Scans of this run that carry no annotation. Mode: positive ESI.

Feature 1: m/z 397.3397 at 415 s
strong (>30%): 109.0367 97.0349 397.3394 395.3365
medium (5-30%): 69.0354 83.0535 394.3401 123.0539 134.0728 110.0407

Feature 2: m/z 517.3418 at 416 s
strong (>30%): 251.0312 515.3680
medium (5-30%): 252.0364 377.1794 477.3653 299.0457 269.0438
weak (<5%): 514.3688 163.0871 476.3835

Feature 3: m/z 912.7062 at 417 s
strong (>30%): 912.7064
medium (5-30%): 262.1277 616.3932
weak (<5%): 489.2907 362.1856 658.5036 617.3969 785.6050 210.1317 558.4480

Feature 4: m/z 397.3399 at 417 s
strong (>30%): 109.0366 97.0351 397.3395
medium (5-30%): 69.0360 83.0536 395.3418 123.0540 394.3413 110.0408 271.1921

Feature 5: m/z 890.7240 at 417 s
strong (>30%): 210.1312
medium (5-30%): 211.1345 312.1695
weak (<5%): 313.1727 594.4092 385.2622 185.0614 100.0826 212.1370 156.1158

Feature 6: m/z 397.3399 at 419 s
strong (>30%): 109.0367 97.0351 397.3389
medium (5-30%): 69.0356 83.0539 123.0542 395.3384 110.0400 125.1066 271.1925

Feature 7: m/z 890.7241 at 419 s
strong (>30%): 210.1312
medium (5-30%): 211.1345 312.1696
weak (<5%): 313.1732 385.2614 594.4099 185.0611 100.0828 156.1154 212.1371

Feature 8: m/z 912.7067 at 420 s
strong (>30%): 912.7065
medium (5-30%): 262.1278 616.3937
weak (<5%): 362.1862 489.2910 658.5025 617.3958 785.6047 210.1316 558.4473

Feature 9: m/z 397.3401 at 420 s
strong (>30%): 109.0366 97.0350 397.3393
medium (5-30%): 69.0356 83.0538 123.0541 271.1923 125.1065 98.0381 110.0395

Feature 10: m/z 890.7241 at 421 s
strong (>30%): 210.1312
medium (5-30%): 211.1343 312.1698
weak (<5%): 313.1733 385.2626 594.4100 185.0612 100.0825 156.1159 212.1372

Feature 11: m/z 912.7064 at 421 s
strong (>30%): 912.7064
medium (5-30%): 262.1281 616.3940
weak (<5%): 489.2901 362.1855 658.5032 617.3958 785.6058 210.1315 558.4486

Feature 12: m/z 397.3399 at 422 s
strong (>30%): 109.0366 97.0352 397.3395
medium (5-30%): 69.0353 83.0538 123.0548 125.1072 110.0402 81.0383 395.3441

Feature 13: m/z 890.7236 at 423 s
strong (>30%): 210.1313
medium (5-30%): 211.1346 312.1696
weak (<5%): 313.1734 385.2619 594.4106 185.0612 100.0827 156.1154 212.1375

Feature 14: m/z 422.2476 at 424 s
strong (>30%): 114.1006
medium (5-30%): 422.2446 100.0823 115.1037 121.0754 420.2623 160.1107 149.1081
weak (<5%): 398.2980 420.3224

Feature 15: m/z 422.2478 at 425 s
strong (>30%): 114.1004
medium (5-30%): 422.2448 100.0828 115.1037 420.2632 109.0724 121.0751 398.2983 121.0387 420.3257

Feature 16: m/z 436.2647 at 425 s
strong (>30%): 100.0826 436.2624
medium (5-30%): 114.1003 397.3373 434.2804 95.0562 146.0944 434.3378 142.0621 97.0350

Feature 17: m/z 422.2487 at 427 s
strong (>30%): 114.1000
medium (5-30%): 422.2466 115.1029 100.0828 398.3008 385.3412 420.2618
weak (<5%): 160.1119 230.0995 137.1090

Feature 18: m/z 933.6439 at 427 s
strong (>30%): 210.1314 623.3508
medium (5-30%): 931.5973 181.0137 312.1695 621.3317 334.2239 608.3257 211.1340 206.1346

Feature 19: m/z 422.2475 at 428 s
strong (>30%): 114.1003
medium (5-30%): 422.2475 398.2988 115.1038 230.1011 100.0814 420.2634 160.1111 385.3367 109.0721

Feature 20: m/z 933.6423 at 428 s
strong (>30%): 210.1308 623.3502
medium (5-30%): 621.3362 931.5983 334.2271 206.1336 312.1689 608.3262 181.0142 211.1351

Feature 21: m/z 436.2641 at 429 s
strong (>30%): 100.0826 405.3432
medium (5-30%): 114.1010 436.2643 142.0624 434.2791 114.0278 434.3386 101.0869 95.0557

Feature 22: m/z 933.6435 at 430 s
strong (>30%): 210.1316 623.3519 621.3357
medium (5-30%): 181.0142 306.1572 206.1332 931.5972 608.3328 624.3554 334.2265

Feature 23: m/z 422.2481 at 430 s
strong (>30%): 114.1002
medium (5-30%): 422.2492 115.1032 100.0833 420.2627 398.2951 420.3150 160.1122 230.1049
weak (<5%): 109.0725

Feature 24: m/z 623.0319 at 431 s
strong (>30%): 623.0319 540.0042 477.9850 558.0140
medium (5-30%): 475.9890 393.9637 455.9826 415.9657 413.9711 331.9439

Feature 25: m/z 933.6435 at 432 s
strong (>30%): 210.1313
medium (5-30%): 621.3344 623.3506 181.0135 931.6006 211.1341 312.1696 653.3012 334.2264 622.3364

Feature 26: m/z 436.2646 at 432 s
strong (>30%): 100.0825 436.2630 114.1002
medium (5-30%): 142.0626 434.2785 405.3445 434.3378 101.0880 406.3526 146.0942

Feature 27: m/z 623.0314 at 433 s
strong (>30%): 623.0312 540.0031 477.9854 558.0146
medium (5-30%): 393.9640 475.9902 455.9820 415.9664 413.9696 331.9436

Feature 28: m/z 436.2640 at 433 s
strong (>30%): 100.0828 436.2638
medium (5-30%): 114.1004 405.3432 146.0941 434.2762 142.0621 101.0858 434.3365 121.0754

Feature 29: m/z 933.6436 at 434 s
strong (>30%): 210.1314
medium (5-30%): 623.3518 621.3358 653.2968 931.6033 312.1689 334.2264 181.0137 608.3278 607.2573

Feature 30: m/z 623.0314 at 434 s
strong (>30%): 623.0318 540.0043 477.9848 558.0154
medium (5-30%): 475.9892 393.9626 455.9829 415.9671 413.9701 331.9439

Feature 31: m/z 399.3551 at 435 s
strong (>30%): 397.3393 109.0370
medium (5-30%): 97.0352 399.3529 157.0786 81.0381 107.0213 397.2628 145.0772 135.0924

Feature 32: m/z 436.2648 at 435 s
strong (>30%): 100.0829 436.2649 114.1002
medium (5-30%): 101.0853 434.2816 405.3438 109.0731 146.0946 434.3392 147.0942

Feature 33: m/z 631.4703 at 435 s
strong (>30%): 631.4713
medium (5-30%): 177.0673 629.4593 352.1650 225.0569 207.0802
weak (<5%): 628.4672 479.2684 210.1318 193.0993

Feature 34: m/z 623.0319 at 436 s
strong (>30%): 623.0315 540.0038 477.9859 558.0150
medium (5-30%): 393.9638 475.9908 455.9836 415.9671 413.9711 331.9449

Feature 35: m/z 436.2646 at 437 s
strong (>30%): 100.0828 436.2638 114.0999
medium (5-30%): 434.2758 146.0940 434.3422 85.0573 101.0849 109.0727 137.1105

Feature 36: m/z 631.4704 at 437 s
strong (>30%): 631.4714
medium (5-30%): 177.0678 629.4630 352.1649 207.0810 225.0573 210.1316
weak (<5%): 629.3707 479.2758 629.5378

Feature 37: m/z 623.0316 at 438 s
strong (>30%): 540.0045 623.0323 477.9857 558.0150
medium (5-30%): 393.9643 475.9895 455.9827 413.9702 415.9664 331.9435

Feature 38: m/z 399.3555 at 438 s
strong (>30%): 109.0366 97.0348 399.3553
medium (5-30%): 123.0545 381.3471 95.0559 161.1109 149.1094 213.1454 397.3314

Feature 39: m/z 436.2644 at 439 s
strong (>30%): 100.0826 114.1007
medium (5-30%): 436.2687 434.2804 322.2411 434.3377 146.0934 135.0539 139.9617 85.0583

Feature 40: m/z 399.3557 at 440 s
strong (>30%): 109.0361 97.0351 399.3533
medium (5-30%): 123.0548 397.3379 107.0580 159.0949 161.1108 396.2624 397.2647

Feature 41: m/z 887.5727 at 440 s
strong (>30%): 210.1312
medium (5-30%): 591.2591 312.1691 211.1344 609.2695
weak (<5%): 592.2625 887.5729 594.4089 610.2735 385.2615

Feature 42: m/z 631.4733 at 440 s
strong (>30%): 631.4719
medium (5-30%): 177.0671 207.0802 629.3738 629.4594 352.1677 225.0584 283.1403 479.2668
weak (<5%): 628.4844

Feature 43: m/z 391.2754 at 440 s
strong (>30%): 391.2733 148.9999 389.2955 388.2891
medium (5-30%): 389.2572 150.0044 389.1950 167.0112 219.1205
weak (<5%): 134.0715

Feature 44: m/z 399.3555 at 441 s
strong (>30%): 109.0367 97.0350 399.3557
medium (5-30%): 397.2615 177.1078 123.0903 95.0551 123.0532 381.3475 163.0888

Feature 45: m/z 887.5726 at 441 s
strong (>30%): 210.1314
medium (5-30%): 591.2599 312.1696 609.2705 211.1346 592.2625
weak (<5%): 887.5731 610.2736 608.2631 869.5601

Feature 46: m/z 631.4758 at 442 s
strong (>30%): 631.4745
medium (5-30%): 629.3706 207.0806 177.0685 352.1633 629.4781 225.0571 210.1316 479.2685 629.5541

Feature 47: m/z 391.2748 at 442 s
strong (>30%): 391.2736 149.0000 389.2965
medium (5-30%): 388.2925 389.2618 134.0711 389.2111 261.1272 322.2393 335.1723

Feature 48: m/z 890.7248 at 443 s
strong (>30%): 210.1313
medium (5-30%): 591.2582 211.1348 609.2693 312.1695 592.2626 887.5704
weak (<5%): 610.2747 888.5746 608.2632

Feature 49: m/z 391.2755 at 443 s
strong (>30%): 391.2733 148.9995 389.2954 388.2951
medium (5-30%): 134.0726 150.0035 333.1518 109.0736 83.0547 389.2420

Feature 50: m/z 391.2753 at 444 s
strong (>30%): 391.2733 149.0003 389.2972
medium (5-30%): 388.2912 134.0731 150.0060 263.1454 389.2519 109.0748 123.0934

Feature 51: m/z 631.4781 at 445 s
strong (>30%): 631.4774
medium (5-30%): 225.0555 629.3713 629.4704 352.1647 210.1320 479.2726
weak (<5%): 530.3738 628.4987 586.4380

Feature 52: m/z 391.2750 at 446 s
strong (>30%): 391.2751 149.0000 389.2990 388.2890
medium (5-30%): 389.2173 134.0697 177.0671 147.0916 334.1607 372.3172

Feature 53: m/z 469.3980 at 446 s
strong (>30%): 469.3975
medium (5-30%): 466.4006 467.3955 467.3318
weak (<5%): 467.3081 467.2572 466.3009 159.0943 179.0467 137.1102

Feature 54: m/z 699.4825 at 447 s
strong (>30%): 699.4838 401.2596
medium (5-30%): 613.4454 311.2826 696.5164 402.2627 697.5206 614.4479 615.4537 650.5101

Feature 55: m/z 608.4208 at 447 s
strong (>30%): 608.4195
medium (5-30%): 605.4748 210.1312 545.4529 606.4731
weak (<5%): 605.3398 313.1661 365.1503 293.1967 123.0157

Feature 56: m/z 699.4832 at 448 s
strong (>30%): 699.4821 401.2586
medium (5-30%): 613.4433 311.2842 696.5111 697.5220 614.4459 402.2652 312.2864 177.0680

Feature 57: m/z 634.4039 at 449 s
strong (>30%): 634.4052 631.4738 352.1643 225.0569 632.4779
medium (5-30%): 479.2684 210.1325 474.3112 530.3701 353.1674

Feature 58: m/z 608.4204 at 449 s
strong (>30%): 608.4199
medium (5-30%): 605.4713 545.4551
weak (<5%): 210.1324 606.5095 313.1667 606.4797 606.3499 224.1469 605.3372

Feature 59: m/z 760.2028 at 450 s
strong (>30%): 355.0603 299.0499 223.0472 356.0620 371.0921
medium (5-30%): 429.0826 284.9980 225.0271 359.0207 357.0596

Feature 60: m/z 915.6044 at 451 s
strong (>30%): 591.2599 912.7059 913.7096 592.2612 637.3015 915.6027
medium (5-30%): 869.5624 638.3077 870.5616 636.2932

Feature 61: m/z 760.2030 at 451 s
strong (>30%): 355.0615 299.0501 223.0473 356.0614 371.0924
medium (5-30%): 284.9966 225.0261 359.0206 429.0836 357.0604

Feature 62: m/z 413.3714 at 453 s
strong (>30%): 109.0365 411.3567 97.0351 413.3721
medium (5-30%): 123.0535 95.0561 107.0204 121.0748 147.0932 411.2813

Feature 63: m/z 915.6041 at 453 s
strong (>30%): 591.2590 912.7043 592.2634 637.3037 913.7112 915.6025
medium (5-30%): 869.5649 531.2377 577.2786 559.2322

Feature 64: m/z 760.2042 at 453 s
strong (>30%): 355.0612 299.0504 223.0468 356.0624 371.0936 284.9966
medium (5-30%): 357.0594 359.0185 225.0265 281.0387

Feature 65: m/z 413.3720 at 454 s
strong (>30%): 109.0368 97.0349 413.3718
medium (5-30%): 411.3558 123.0543 395.3578 95.0555 159.0940 411.2816 135.0926

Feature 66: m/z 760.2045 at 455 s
strong (>30%): 355.0613 223.0475 299.0503 356.0626 371.0926
medium (5-30%): 284.9971 357.0574 300.0524 225.0279 359.0191

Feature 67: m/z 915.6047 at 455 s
strong (>30%): 591.2602 912.7022 592.2629 637.3019
medium (5-30%): 913.7111 915.6069 869.5626 593.2599 577.2830 638.3020

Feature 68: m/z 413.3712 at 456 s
strong (>30%): 109.0365 413.3702 97.0348
medium (5-30%): 123.0538 410.2774 411.3563 411.2857 110.0391 395.3606 119.0595

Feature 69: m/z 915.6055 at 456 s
strong (>30%): 591.2599 592.2618 912.7054
medium (5-30%): 915.6086 637.3027 913.7098 869.5593 638.3075 577.2809 531.2383

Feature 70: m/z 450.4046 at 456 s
strong (>30%): 450.4047
medium (5-30%): 448.2952
weak (<5%): 448.3550 447.3533 190.1407 432.3532 378.3087 195.0791 366.3274 447.2604

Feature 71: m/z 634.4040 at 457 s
strong (>30%): 634.4042 352.1646 225.0573 631.4738
medium (5-30%): 479.2680 210.1332 632.4664 480.2734 232.1141 353.1671

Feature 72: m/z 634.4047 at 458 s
strong (>30%): 634.4037 225.0567 352.1627 631.4700
medium (5-30%): 479.2679 632.4717 210.1315 480.2763 353.1648 226.0614

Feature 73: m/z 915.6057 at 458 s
strong (>30%): 591.2595 592.2634 915.6059 912.7105
medium (5-30%): 637.3047 913.7112 869.5654 577.2804 593.2676 531.2367

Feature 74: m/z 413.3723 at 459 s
strong (>30%): 109.0368 97.0351 413.3706
medium (5-30%): 123.0540 411.2850 395.3629 109.0725 110.0402 411.3512 81.0372

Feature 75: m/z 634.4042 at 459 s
strong (>30%): 634.4041 225.0569 352.1641 479.2676
medium (5-30%): 631.4740 210.1313 632.4666 353.1650 232.1132 480.2710

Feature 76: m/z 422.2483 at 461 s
strong (>30%): 114.1003
medium (5-30%): 422.2473 115.1040 100.0816 420.2664
weak (<5%): 160.1114 85.0568 121.0364 420.3151 420.3545

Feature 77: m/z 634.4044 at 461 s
strong (>30%): 634.4028 352.1653 225.0571 479.2683
medium (5-30%): 631.4818 210.1302 353.1681 632.4797 480.2705 124.9956

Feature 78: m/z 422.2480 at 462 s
strong (>30%): 114.1002
medium (5-30%): 422.2471 115.1038 100.0833 160.1099 420.2631
weak (<5%): 121.0386 420.3174 85.0575 177.0683

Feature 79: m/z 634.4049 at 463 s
strong (>30%): 634.4034 225.0571 352.1661
medium (5-30%): 210.1304 479.2685 631.4780 632.4814 480.2727 353.1667 232.1143

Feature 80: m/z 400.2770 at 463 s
strong (>30%): 400.2776 398.2773
weak (<5%): 123.0184 397.4140 211.0733

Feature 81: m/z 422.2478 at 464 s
strong (>30%): 114.1002
medium (5-30%): 422.2471 115.1037 100.0823 160.1123
weak (<5%): 420.2658 420.3593 121.0381 420.3173 85.0559

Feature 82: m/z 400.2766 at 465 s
strong (>30%): 400.2800
medium (5-30%): 398.2775
weak (<5%): 123.0163 194.0743 235.1151 255.1048

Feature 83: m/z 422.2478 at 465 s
strong (>30%): 114.1000
medium (5-30%): 422.2466 115.1033 100.0836 160.1106
weak (<5%): 420.2776 121.0381 123.0152 420.3522 363.1734

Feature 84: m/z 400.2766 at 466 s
strong (>30%): 400.2809
medium (5-30%): 398.2763
weak (<5%): 197.0599 363.2460 398.3374 123.0147

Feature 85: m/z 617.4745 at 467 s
strong (>30%): 540.0031 617.4833 615.4714 477.9848
medium (5-30%): 614.4591 393.9627 558.0128 475.9925 557.4555 455.9794

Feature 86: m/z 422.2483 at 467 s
strong (>30%): 114.1003
medium (5-30%): 422.2485 100.0834 115.1043 160.1116
weak (<5%): 420.2646 420.3206 419.2993 85.0565 420.3534

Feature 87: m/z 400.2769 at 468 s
strong (>30%): 400.2791
medium (5-30%): 398.2719
weak (<5%): 183.0446 123.0549 397.4215

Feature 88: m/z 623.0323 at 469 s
strong (>30%): 623.0315 540.0025 477.9850 558.0164
medium (5-30%): 393.9640 475.9881 455.9822 413.9714 331.9430 415.9650

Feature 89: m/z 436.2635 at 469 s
strong (>30%): 100.0828 436.2625 114.0994
medium (5-30%): 146.0947 434.2855 101.0855 434.3361 123.0138 322.2409 97.0346

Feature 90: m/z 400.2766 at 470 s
strong (>30%): 400.2789
medium (5-30%): 398.2802
weak (<5%): 255.1077 123.0535 197.0575 109.0368

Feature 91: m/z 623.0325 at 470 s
strong (>30%): 623.0315 540.0032 477.9854
medium (5-30%): 558.0143 393.9641 455.9818 475.9880 413.9724 415.9659 331.9435

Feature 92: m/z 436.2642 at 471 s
strong (>30%): 100.0829 114.0996
medium (5-30%): 436.2649 434.2826 146.0930 434.3356 135.0550
weak (<5%): 101.0867 193.0646 160.1111

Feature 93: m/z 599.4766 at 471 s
strong (>30%): 599.4764 597.4644
medium (5-30%): 596.4936 596.4483 224.1484 210.1335
weak (<5%): 597.3258 597.3646 123.0147 181.0629

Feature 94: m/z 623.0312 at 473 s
strong (>30%): 623.0323 540.0039 477.9853
medium (5-30%): 558.0156 393.9641 455.9855 475.9905 413.9705 415.9665 331.9458

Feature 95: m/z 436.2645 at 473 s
strong (>30%): 100.0826 114.1008
medium (5-30%): 436.2671 433.2843 434.2773 101.0847 146.0951 434.3338
weak (<5%): 179.0477 135.0563

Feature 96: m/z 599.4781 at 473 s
strong (>30%): 599.4783 597.4635
medium (5-30%): 596.4939 210.1305
weak (<5%): 224.1487 597.3051 191.0890 543.5157 311.1328 211.1337

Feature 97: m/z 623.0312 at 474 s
strong (>30%): 623.0311 540.0042 477.9852
medium (5-30%): 558.0140 475.9895 393.9634 413.9720 455.9823 415.9662 331.9440

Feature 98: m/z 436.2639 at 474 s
strong (>30%): 100.0828 114.0998
medium (5-30%): 436.2652 146.0942 434.2826 101.0857
weak (<5%): 131.0244 135.0555 433.2498 205.0638

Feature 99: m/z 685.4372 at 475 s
strong (>30%): 685.4369

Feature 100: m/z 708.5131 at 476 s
strong (>30%): 551.3268 607.3912 495.2619 663.4542 608.3945 552.3297 664.4584
medium (5-30%): 496.2656 439.1983 553.3367

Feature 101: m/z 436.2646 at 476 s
strong (>30%): 100.0831 114.1012 436.2646
medium (5-30%): 146.0939 434.2824 85.0566
weak (<5%): 434.3414 433.3313 191.0517 193.0659

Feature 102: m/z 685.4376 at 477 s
strong (>30%): 685.4372

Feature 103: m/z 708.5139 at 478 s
strong (>30%): 551.3274 607.3903 495.2636 663.4532 552.3312 608.3950 664.4574 496.2663
medium (5-30%): 439.1973 553.3331

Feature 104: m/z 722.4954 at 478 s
strong (>30%): 685.4371 686.4403
medium (5-30%): 551.3270 495.2627 607.3906 663.4543 608.3936 496.2646 552.3303
weak (<5%): 664.4568

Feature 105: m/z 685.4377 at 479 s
strong (>30%): 685.4374

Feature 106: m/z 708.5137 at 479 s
strong (>30%): 551.3271 607.3907 495.2631 663.4538 608.3929 664.4583 552.3306 496.2667
medium (5-30%): 439.1982 609.3955

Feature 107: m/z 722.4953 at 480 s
strong (>30%): 685.4371 686.4407
medium (5-30%): 551.3273 495.2631 607.3915 663.4549 608.3940 552.3295 496.2654 664.4580

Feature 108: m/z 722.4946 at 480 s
strong (>30%): 685.4376 686.4407
medium (5-30%): 551.3273 495.2625 607.3904 663.4545 608.3939 552.3295 496.2666 664.4576

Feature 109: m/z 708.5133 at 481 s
strong (>30%): 551.3275 495.2636 607.3903 663.4544 552.3296 608.3948 664.4575 496.2652
medium (5-30%): 439.1985 665.4605

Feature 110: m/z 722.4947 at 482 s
strong (>30%): 685.4370 686.4406
medium (5-30%): 495.2631 551.3271 607.3910 663.4553 552.3307 608.3937 496.2671 664.4578

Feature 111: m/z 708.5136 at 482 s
strong (>30%): 551.3275 495.2628 607.3907 663.4550 608.3921 552.3308 496.2672 664.4584
medium (5-30%): 439.2001 609.3945

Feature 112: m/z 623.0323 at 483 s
strong (>30%): 623.0307 540.0032 477.9825
medium (5-30%): 558.0149 393.9634 475.9900 455.9824 413.9667 415.9670 331.9431

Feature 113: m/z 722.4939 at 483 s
strong (>30%): 685.4374 686.4416
medium (5-30%): 495.2635 551.3275 607.3911 663.4544 608.3937 552.3300 496.2684
weak (<5%): 664.4586

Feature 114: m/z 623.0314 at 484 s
strong (>30%): 623.0303 540.0044 477.9837
medium (5-30%): 558.0145 475.9888 393.9640 455.9824 413.9728 331.9439 415.9666

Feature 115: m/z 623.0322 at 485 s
strong (>30%): 623.0324 540.0037 477.9869
medium (5-30%): 558.0148 393.9629 475.9906 455.9823 413.9716 415.9674 331.9449

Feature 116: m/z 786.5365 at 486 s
strong (>30%): 124.0608
medium (5-30%): 125.0591 122.0703 607.3938 663.4548 123.0662 551.3281 495.2604
weak (<5%): 105.0426 608.3945

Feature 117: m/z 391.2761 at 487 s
strong (>30%): 391.2752
medium (5-30%): 149.0016 389.2463 134.0766
weak (<5%): 389.2938 333.2291 193.0629 389.1441 359.2566

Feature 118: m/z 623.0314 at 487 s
strong (>30%): 623.0316 540.0046 477.9844
medium (5-30%): 558.0174 393.9643 455.9803 475.9916 413.9710 415.9649 541.0043

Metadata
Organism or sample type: Lyngbya sp.
Mass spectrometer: impact HD
Shrimp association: shrimp
Extract: dichloromethane-methanol (2:1)
Material: cyanobacterial biomass
Setting: Papua New Guinea
Latitude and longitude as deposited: 10.26 S, 150.77 E
Study: Moorena bouillonii extracts
